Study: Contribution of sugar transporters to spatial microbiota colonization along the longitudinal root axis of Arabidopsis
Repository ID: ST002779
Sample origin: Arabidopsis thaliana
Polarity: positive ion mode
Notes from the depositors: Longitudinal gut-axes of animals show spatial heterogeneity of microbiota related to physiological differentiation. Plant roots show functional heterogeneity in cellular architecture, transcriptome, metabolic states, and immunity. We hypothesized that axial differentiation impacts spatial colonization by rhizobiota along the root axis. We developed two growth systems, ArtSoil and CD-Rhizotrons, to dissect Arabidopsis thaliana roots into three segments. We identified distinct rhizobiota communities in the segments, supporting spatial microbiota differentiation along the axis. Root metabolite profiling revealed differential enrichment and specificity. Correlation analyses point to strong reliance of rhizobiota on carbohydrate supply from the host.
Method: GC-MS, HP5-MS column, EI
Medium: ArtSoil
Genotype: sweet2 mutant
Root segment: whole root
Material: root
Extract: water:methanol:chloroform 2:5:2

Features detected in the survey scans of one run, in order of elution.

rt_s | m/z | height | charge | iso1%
745 | 283.0 | 2.5e3 | 1 | 21
746 | 214.2 | 4.1e3 | 1 | 24
746 | 66.9 | 2.0e3 | - | -
748 | 341.0 | 1.7e3 | 1 | 33
748 | 414.2 | 1.6e3 | - | -
748 | 326.1 | 6.4e3 | - | -
748 | 327.0 | 2.9e3 | - | -
748 | 328.0 | 1.5e3 | - | -
749 | 271.0 | 2.2e3 | 1 | 22
749 | 232.0 | 1.5e3 | - | -
750 | 281.0 | 1.1e4 | 1 | 29
750 | 401.0 | 8.8e3 | 1 | 37
750 | 266.9 | 3.5e3 | - | -
750 | 403.0 | 2.7e3 | 1 | 29
750 | 384.9 | 1.6e3 | - | -
750 | 221.1 | 1.3e4 | 1 | 24
750 | 231.1 | 4.3e3 | - | -
750 | 415.0 | 3.9e3 | 1 | 42
750 | 245.1 | 1.1e4 | 1 | 26
750 | 207.0 | 4.1e3 | - | -
750 | 205.1 | 2.5e3 | - | -
750 | 189.0 | 2.3e3 | - | -
750 | 157.0 | 1.7e3 | - | -
751 | 66.9 | 2.2e3 | - | -
753 | 243.1 | 2.0e3 | - | -
757 | 98.0 | 2.1e3 | - | -
758 | 275.1 | 1.7e3 | - | -
759 | 66.8 | 2.3e3 | - | -
759 | 245.1 | 5.4e3 | - | -
759 | 261.0 | 1.6e3 | - | -
760 | 220.0 | 2.0e3 | - | -
760 | 171.0 | 1.9e3 | - | -
760 | 203.0 | 4.8e3 | - | -
760 | 316.1 | 2.8e3 | 1 | 34
760 | 202.0 | 1.4e4 | - | -
760 | 159.1 | 1.1e4 | - | -
760 | 189.0 | 9.1e3 | - | -
760 | 115.0 | 8.7e3 | - | -
760 | 190.1 | 6.7e3 | - | -
760 | 118.0 | 5.9e3 | - | -
760 | 219.1 | 4.9e3 | - | -
760 | 114.0 | 4.5e3 | - | -
760 | 216.1 | 4.3e3 | - | -
760 | 172.0 | 4.0e3 | - | -
760 | 129.0 | 3.9e3 | - | -
760 | 101.0 | 3.6e3 | - | -
760 | 144.0 | 3.6e3 | - | -
760 | 102.0 | 3.3e3 | - | -
760 | 191.1 | 2.9e3 | - | -
760 | 244.0 | 2.5e3 | - | -
760 | 84.0 | 2.4e3 | - | -
760 | 90.0 | 1.7e3 | - | -
760 | 125.0 | 1.6e3 | - | -
760 | 154.0 | 1.6e3 | - | -
760 | 173.0 | 1.5e3 | - | -
760 | 133.0 | 1.4e4 | - | -
760 | 258.1 | 1.3e4 | 1 | 24
760 | 213.1 | 8.7e3 | - | -
760 | 215.1 | 6.7e3 | - | -
760 | 333.1 | 6.1e3 | - | -
760 | 348.1 | 5.8e3 | 1 | 38
760 | 243.1 | 5.8e3 | - | -
760 | 204.1 | 5.3e3 | - | -
760 | 128.0 | 4.5e3 | - | -
760 | 214.0 | 2.6e3 | - | -
760 | 174.0 | 2.6e3 | - | -
760 | 169.1 | 2.6e3 | - | -
760 | 334.1 | 2.4e3 | - | -
760 | 363.1 | 1.9e3 | 1 | 35
760 | 229.0 | 1.6e3 | - | -
760 | 103.0 | 9.5e3 | - | -
760 | 217.1 | 8.1e3 | - | -
760 | 305.1 | 4.4e3 | 1 | 33
760 | 160.0 | 2.9e3 | - | -
760 | 336.1 | 2.8e3 | - | -
760 | 335.1 | 2.4e3 | - | -
760 | 221.0 | 2.2e3 | - | -
760 | 205.0 | 1.8e3 | - | -
760 | 347.0 | 1.6e3 | - | -
761 | 271.1 | 4.2e3 | - | -
761 | 408.2 | 3.2e3 | 1 | 39
761 | 246.1 | 3.2e3 | - | -
761 | 307.1 | 3.2e3 | - | -
761 | 451.1 | 3.3e3 | 1 | 33
764 | 66.9 | 2.1e3 | - | -
765 | 174.1 | 3.7e3 | - | -
767 | 197.1 | 2.3e3 | - | -
767 | 85.1 | 5.0e3 | - | -
767 | 155.0 | 1.9e3 | - | -
768 | 71.1 | 5.9e3 | - | -
768 | 99.1 | 2.2e3 | - | -
769 | 160.0 | 2.1e3 | - | -
769 | 307.1 | 1.1e4 | 1 | 33
769 | 277.1 | 3.1e3 | 1 | 27
769 | 189.0 | 4.5e3 | - | -
769 | 169.1 | 2.1e3 | - | -
770 | 205.1 | 3.0e3 | - | -
770 | 187.1 | 2.0e3 | - | -
770 | 303.0 | 1.8e3 | - | -
770 | 204.1 | 5.4e3 | - | -
